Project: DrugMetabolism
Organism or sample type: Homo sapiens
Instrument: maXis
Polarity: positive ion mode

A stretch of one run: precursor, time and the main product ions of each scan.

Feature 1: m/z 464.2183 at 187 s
s (>50%): [464.218]
m (10-50%): [297.122]
w (<10%): [177.122, 188.955, 217.128, 237.103, 241.141, 253.184, 269.137, 270.971, 271.102, 271.202, 288.154, 296.945, 298.188, 331.159, 338.834, 338.972, 342.860, 343.959, 357.146, 378.922, 387.180, 401.025, 404.196, 420.236, 445.180, 446.216, 447.297, 462.326]

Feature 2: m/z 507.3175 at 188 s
s (>50%): [507.310]
m (10-50%): [505.298]
w (<10%): [80.949, 166.982, 188.921, 234.943, 273.044, 283.028, 294.275, 328.891, 329.169, 361.897, 392.013, 415.026, 432.996, 442.882, 444.993, 463.741, 487.235, 487.348, 488.340]

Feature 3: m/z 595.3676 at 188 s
s (>50%): [595.365]
w (<10%): [174.011, 187.074, 189.156, 197.947, 213.065, 213.846, 254.846, 300.858, 323.120, 332.122, 354.783, 380.854, 418.905, 421.311, 422.313, 428.932, 466.963, 473.933, 477.162, 489.953, 499.875, 513.406, 531.974, 537.527, 557.263, 562.729]

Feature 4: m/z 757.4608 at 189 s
s (>50%): [757.457]
m (10-50%): [140.063, 142.167, 185.132, 379.166, 381.222, 420.251, 425.078, 468.122, 564.754, 592.664, 598.044, 664.117, 755.448]
w (<10%): [148.064, 203.054, 345.174, 354.940, 384.867, 394.868, 472.851, 477.090, 540.874, 544.995, 549.301, 578.943, 582.227, 589.156, 592.877, 612.847, 618.748, 634.795, 697.163, 699.143, 713.677, 728.267]

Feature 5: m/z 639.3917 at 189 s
s (>50%): [639.390]
w (<10%): [89.062, 132.986, 158.964, 159.031, 221.138, 224.977, 263.180, 318.034, 325.229, 338.191, 367.039, 404.863, 412.289, 416.939, 430.297, 461.189, 464.198, 472.167, 476.788, 495.013, 501.002, 512.940, 523.559, 538.005, 543.433, 548.799, 579.991, 592.225, 594.659, 600.985, 637.229, 637.386]

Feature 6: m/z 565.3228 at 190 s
s (>50%): [565.318]
m (10-50%): [219.041, 242.966, 354.073, 381.829, 381.874, 400.275, 423.024, 449.960, 471.976, 475.870]
w (<10%): [267.000, 308.761, 322.998, 337.099, 359.222, 361.952, 418.840, 424.145, 447.231, 461.197, 467.144, 472.863, 496.560, 507.303, 508.783, 528.193, 530.946, 540.813, 548.977, 563.308]

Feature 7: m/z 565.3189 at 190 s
s (>50%): [565.315]
m (10-50%): [129.069, 133.083, 230.105, 326.004, 446.250, 466.141, 478.834, 490.978, 507.979]
w (<10%): [226.948, 248.910, 265.084, 319.974, 362.994, 395.934, 446.884, 467.827, 475.942, 480.832, 515.305, 516.966, 523.196, 542.970, 559.387]

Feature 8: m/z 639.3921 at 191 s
s (>50%): [639.393]
m (10-50%): [430.298]
w (<10%): [144.933, 186.907, 204.179, 229.083, 253.003, 339.082, 342.922, 359.850, 371.129, 395.134, 412.279, 420.001, 420.777, 432.841, 442.865, 448.306, 449.311, 458.900, 464.114, 466.311, 481.766, 482.402, 509.085, 519.854, 521.549, 523.010, 555.877, 569.054, 578.149, 587.272, 617.988, 635.476, 635.907, 637.367]

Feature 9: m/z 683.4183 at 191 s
s (>50%): [683.417]
w (<10%): [131.081, 154.996, 172.994, 190.140, 299.137, 326.094, 326.913, 342.266, 347.970, 355.903, 414.303, 415.133, 432.950, 435.260, 440.025, 454.818, 472.921, 500.852, 506.266, 506.724, 522.711, 535.426, 544.357, 545.034, 550.849, 571.295, 577.841, 603.907, 622.928, 644.008, 649.489, 664.284, 673.286, 676.762, 681.322]

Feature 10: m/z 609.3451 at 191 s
s (>50%): [609.346]
m (10-50%): [102.070]
w (<10%): [90.979, 105.040, 288.922, 373.236, 446.803, 449.097, 457.026, 459.003, 522.940, 570.045, 570.987, 572.191, 601.780, 607.323]

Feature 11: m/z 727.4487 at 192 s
s (>50%): [727.443]
m (10-50%): [186.123]
w (<10%): [110.072, 120.081, 159.095, 160.077, 163.056, 201.126, 226.143, 231.157, 307.892, 327.168, 398.202, 399.146, 414.175, 423.998, 430.406, 453.715, 495.290, 505.212, 582.285, 588.287, 589.774, 599.296, 622.843, 628.212, 630.831, 665.961, 687.304, 691.338, 692.514, 719.863]

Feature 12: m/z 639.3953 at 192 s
s (>50%): [639.396]
w (<10%): [76.037, 194.098, 270.132, 293.218, 299.133, 319.235, 326.899, 332.881, 337.267, 377.074, 384.798, 430.287, 430.333, 431.298, 432.930, 448.310, 466.310, 539.802, 542.133, 550.912, 619.409, 637.335, 637.391]

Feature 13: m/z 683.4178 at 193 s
s (>50%): [683.417]
w (<10%): [129.103, 221.128, 309.149, 312.012, 341.135, 409.251, 416.956, 455.269, 462.949, 466.126, 466.744, 478.790, 500.731, 516.884, 538.813, 561.100]

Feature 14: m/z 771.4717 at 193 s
s (>50%): [771.468]
m (10-50%): [86.098, 120.083, 217.131, 237.140, 630.753, 687.363, 727.761, 757.432, 764.560]
w (<10%): [111.066, 129.102, 135.002, 143.120, 171.072, 186.011, 255.125, 274.978, 327.243, 346.215, 399.236, 476.048, 512.297, 562.277, 577.497, 607.456, 647.479, 647.755, 655.619, 696.863, 706.861, 736.022, 755.360, 766.650]

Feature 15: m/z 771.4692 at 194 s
s (>50%): [771.469]
m (10-50%): [159.091, 403.174, 543.505, 609.347, 615.300, 621.208, 643.886, 697.616, 709.366, 767.000]
w (<10%): [120.074, 129.104, 130.064, 199.103, 217.084, 471.220, 533.337, 563.032, 588.286, 597.758, 600.274, 653.904, 664.807, 675.370, 687.202, 719.363, 741.860, 762.917, 766.451]

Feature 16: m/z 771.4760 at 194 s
s (>50%): [771.478]
m (10-50%): [715.785]
w (<10%): [102.057, 133.092, 170.062, 185.163, 187.077, 217.077, 221.102, 256.163, 259.103, 512.258, 512.307, 527.222, 550.785, 565.277, 566.661, 593.920, 608.842, 611.325, 626.891, 647.473, 651.830, 652.706, 661.189, 662.790, 687.369, 698.540, 717.352, 736.484, 741.063, 764.607]

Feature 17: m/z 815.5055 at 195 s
s (>50%): [815.501]
m (10-50%): [102.058, 115.025, 120.077, 130.065, 136.076, 159.090, 173.091, 183.107, 195.098, 231.089, 371.228, 429.735, 563.842, 649.044, 683.898, 686.991, 698.450, 724.856, 740.318, 745.714, 746.677, 752.053, 753.540, 755.101, 765.663, 787.453, 790.408, 796.780, 803.404, 807.172]

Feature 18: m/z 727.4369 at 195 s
s (>50%): [727.444]
m (10-50%): [86.098, 120.080, 159.089, 249.116, 344.193, 373.213, 562.296, 624.414, 658.802, 689.497, 697.772, 724.352, 725.437]
w (<10%): [229.115, 258.143, 269.130, 284.167, 308.127, 338.164, 345.183, 351.230, 362.129, 382.827, 487.775, 495.272, 512.773, 538.220, 552.847, 578.821, 580.927, 589.287, 622.108, 686.429, 723.422, 724.530]

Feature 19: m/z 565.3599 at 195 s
s (>50%): [565.359]
w (<10%): [110.072, 128.950, 159.028, 196.956, 205.032, 245.799, 260.918, 289.225, 290.822, 303.085, 304.150, 325.995, 377.876, 378.318, 378.414, 387.184, 402.904, 404.874, 424.064, 425.514, 441.124, 442.223, 485.035, 487.130, 489.970, 502.505, 503.997, 522.856, 556.795, 563.367]

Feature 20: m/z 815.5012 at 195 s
s (>50%): [815.495]
m (10-50%): [102.055, 120.080, 129.104, 130.111, 133.092, 136.075, 159.091, 160.077, 199.075, 256.128, 264.148, 467.687, 605.083, 647.321, 651.879, 694.977, 794.055, 798.535, 809.088, 810.870]
w (<10%): [201.137, 216.068, 252.169, 331.150, 413.265, 589.300, 644.314, 655.359, 675.042, 689.151, 714.382, 793.942]

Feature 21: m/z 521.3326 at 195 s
s (>50%): [521.329]
w (<10%): [83.024, 134.086, 252.753, 255.007, 275.125, 398.763, 451.290, 481.241, 495.857, 519.329]

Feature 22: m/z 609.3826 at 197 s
s (>50%): [609.382]
w (<10%): [151.011, 173.122, 199.021, 200.855, 203.064, 237.025, 254.151, 270.187, 302.139, 309.797, 329.049, 342.037, 348.909, 372.903, 412.208, 419.860, 428.166, 431.276, 441.182, 454.864, 459.289, 482.676, 483.239, 491.674, 496.008, 502.880, 511.119, 517.260, 548.926, 550.996, 553.050, 576.811, 578.206, 599.373, 607.370]

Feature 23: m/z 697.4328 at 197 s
s (>50%): [697.438]
w (<10%): [88.069, 110.072, 161.012, 189.105, 198.102, 216.925, 221.123, 233.096, 255.131, 277.176, 291.348, 298.143, 302.683, 328.113, 390.220, 438.712, 454.743, 485.464, 494.937, 504.283, 506.203, 514.322, 532.012, 565.961, 587.939, 603.822, 614.817, 615.223, 631.275, 636.832, 639.376, 653.332, 656.329, 668.667, 693.683]

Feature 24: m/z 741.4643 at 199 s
s (>50%): [741.463]
w (<10%): [86.098, 142.938, 184.908, 185.097, 186.131, 218.132, 272.175, 273.151, 294.189, 378.892, 378.935, 384.902, 394.819, 396.816, 430.256, 456.914, 476.257, 536.273, 563.659, 591.334, 598.171, 618.776, 669.585, 674.347, 676.869, 722.759, 726.423, 727.603, 738.043]

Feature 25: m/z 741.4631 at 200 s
s (>50%): [741.461]
w (<10%): [86.099, 129.105, 135.119, 136.079, 168.973, 180.911, 185.162, 201.107, 232.912, 284.121, 302.121, 312.122, 313.122, 352.782, 362.809, 369.193, 392.912, 439.333, 444.127, 453.059, 477.256, 478.148, 501.290, 553.293, 562.248, 583.754, 620.838, 624.283, 626.883, 632.918, 642.862, 643.369, 670.367, 692.871, 739.350]

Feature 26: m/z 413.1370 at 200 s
s (>50%): [142.938]
m (10-50%): [160.953]
w (<10%): [124.017, 142.916, 145.101, 199.149, 213.174, 219.015, 253.193, 295.095, 309.098, 352.166, 353.026, 353.141, 377.059, 390.211, 397.161]

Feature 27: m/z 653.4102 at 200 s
s (>50%): [653.409]
m (10-50%): [651.398]
w (<10%): [115.073, 120.086, 163.002, 173.127, 202.895, 209.101, 220.871, 238.883, 262.110, 271.201, 272.209, 278.997, 289.091, 305.247, 316.929, 317.093, 319.907, 332.797, 398.816, 444.136, 447.535, 452.940, 474.358, 532.293, 534.865, 545.984, 547.317, 551.204, 578.332, 587.247, 587.981, 592.035, 605.116, 639.804]

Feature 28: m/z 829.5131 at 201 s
s (>50%): [829.519]
m (10-50%): [213.156, 553.325, 594.078, 609.088, 630.817, 752.955, 818.230]
w (<10%): [186.131, 279.206, 301.153, 312.142, 348.153, 379.944, 398.978, 430.244, 471.918, 494.239, 496.265, 511.216, 519.200, 522.986, 586.993, 596.321, 604.328, 621.324, 646.029, 689.101, 733.365, 767.950, 786.419, 796.486, 808.161]

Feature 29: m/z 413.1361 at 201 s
s (>50%): [142.940]
m (10-50%): [144.934, 160.952, 413.139]
w (<10%): [80.949, 85.067, 95.049, 103.075, 133.085, 136.083, 143.943, 158.033, 158.087, 160.931, 177.114, 180.102, 186.919, 189.109, 192.025, 213.164, 224.124, 246.857, 253.194, 254.191, 257.058, 271.207, 287.085, 327.052, 331.210, 344.987, 364.979, 368.911, 370.047, 395.096, 411.223, 411.314]

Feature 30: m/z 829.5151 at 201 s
s (>50%): [829.512]
m (10-50%): [343.211]
w (<10%): [86.099, 114.091, 132.987, 217.103, 271.210, 280.885, 307.135, 320.140, 327.029, 383.108, 399.291, 404.886, 427.304, 442.945, 459.138, 484.859, 518.254, 522.179, 535.259, 542.266, 591.812, 611.801, 694.401, 707.037, 724.146, 724.351, 741.296, 759.674, 767.462, 770.983, 802.075, 805.283, 809.098, 813.207]

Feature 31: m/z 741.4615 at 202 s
s (>50%): [741.462]
m (10-50%): [120.082, 739.445]
w (<10%): [110.071, 203.065, 249.160, 258.098, 278.157, 285.257, 287.081, 330.873, 333.946, 346.147, 375.989, 382.187, 393.968, 443.259, 457.090, 466.889, 474.241, 476.737, 476.987, 487.822, 512.277, 568.854, 584.319, 611.292, 618.853, 634.726, 635.907, 641.923, 664.306, 676.987, 679.354, 693.071, 722.340]

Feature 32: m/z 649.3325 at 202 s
s (>50%): [219.135]
m (10-50%): [156.102, 605.336, 649.328]
w (<10%): [83.023, 103.044, 173.128, 174.130, 179.034, 213.863, 220.146, 254.931, 257.095, 267.207, 283.091, 285.120, 299.183, 317.128, 327.083, 340.698, 351.940, 370.178, 431.198, 488.219, 490.222, 527.974, 551.008, 555.054, 577.094, 595.039, 603.326, 606.309, 616.250, 643.344, 646.244, 647.306]

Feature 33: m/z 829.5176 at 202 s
s (>50%): [829.515]
m (10-50%): [343.206, 631.938, 753.532, 773.376, 805.992, 808.831, 821.942]
w (<10%): [86.097, 87.056, 187.148, 226.119, 359.208, 366.095, 404.814, 443.301, 459.208, 459.748, 476.659, 522.326, 527.259, 528.305, 554.273, 578.190, 652.317, 655.339, 677.314, 690.048, 716.363, 790.856, 793.697, 803.087, 809.303, 816.098, 827.497]

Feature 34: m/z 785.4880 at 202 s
s (>50%): [785.487]
w (<10%): [125.069, 129.105, 137.080, 145.101, 159.089, 166.064, 195.074, 198.090, 241.183, 253.012, 266.118, 292.965, 328.165, 357.157, 406.866, 411.134, 433.210, 436.709, 453.285, 456.226, 466.216, 472.226, 484.755, 583.816, 609.097, 609.168, 612.846, 624.209, 625.797, 641.052, 696.324, 768.420, 782.443, 782.535, 783.361]

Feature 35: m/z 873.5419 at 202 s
s (>50%): [873.529]
m (10-50%): [102.056, 136.077, 186.093, 211.143, 232.111, 235.139, 269.177, 270.893, 298.143, 299.133, 320.114, 337.222, 404.936, 445.251, 491.728, 534.992, 542.275, 612.980, 632.341, 684.938, 700.393, 719.839, 749.401, 789.103, 791.836, 795.847, 811.041, 837.409, 841.914, 854.508, 867.094]

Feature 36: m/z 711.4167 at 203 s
s (>50%): [711.420]
m (10-50%): [479.277, 637.443, 665.214, 687.769]
w (<10%): [101.058, 142.938, 223.156, 270.959, 284.122, 322.888, 331.193, 331.856, 347.076, 361.145, 379.882, 398.989, 419.063, 425.147, 430.877, 475.273, 509.062, 549.803, 578.952, 583.258, 599.238, 613.960, 623.264, 644.187, 695.159, 708.453]

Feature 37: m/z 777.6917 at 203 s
s (>50%): [731.686, 777.698]
m (10-50%): [86.098, 120.083, 171.075, 616.170, 655.192, 694.982, 732.688, 741.883, 746.527, 757.670, 767.334]
w (<10%): [136.076, 182.061, 228.165, 323.970, 340.160, 370.877, 379.950, 410.274, 416.856, 506.869, 520.230, 552.891, 575.234, 604.786, 610.748, 617.774, 637.210, 661.364, 677.642, 692.693, 720.103, 746.190, 760.166]

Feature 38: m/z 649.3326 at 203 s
s (>50%): [219.132]
m (10-50%): [156.103]
w (<10%): [130.086, 134.964, 220.136, 227.072, 244.136, 251.125, 263.192, 273.150, 307.976, 319.145, 340.190, 340.937, 343.173, 351.213, 352.164, 387.221, 387.273, 388.872, 413.193, 429.267, 441.264, 499.007, 519.277, 530.725, 537.191, 568.182, 586.943, 590.274, 593.301, 605.024, 605.352, 613.269, 613.301, 649.324]

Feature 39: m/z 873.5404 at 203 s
s (>50%): [873.531]
m (10-50%): [130.070, 136.080, 158.966, 249.147, 250.126, 268.180, 276.161, 289.164, 295.176, 371.213, 380.218, 382.207, 416.719, 444.710, 487.235, 497.287, 543.308, 666.318, 700.297, 703.909, 742.299, 742.911, 744.598, 748.824, 758.860, 769.210, 770.351, 789.235, 803.468, 808.943, 847.945, 849.995, 851.332, 871.648]
w (<10%): [647.346]

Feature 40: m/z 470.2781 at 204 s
s (>50%): [470.278]
m (10-50%): [297.673, 335.984]
w (<10%): [81.072, 90.064, 133.087, 144.993, 147.103, 164.917, 189.116, 191.090, 196.954, 201.848, 225.096, 249.021, 255.065, 276.859, 283.150, 285.119, 299.203, 302.114, 305.810, 370.887, 382.888, 392.139, 407.170, 411.060, 429.160, 431.840, 447.141, 449.191, 468.146]
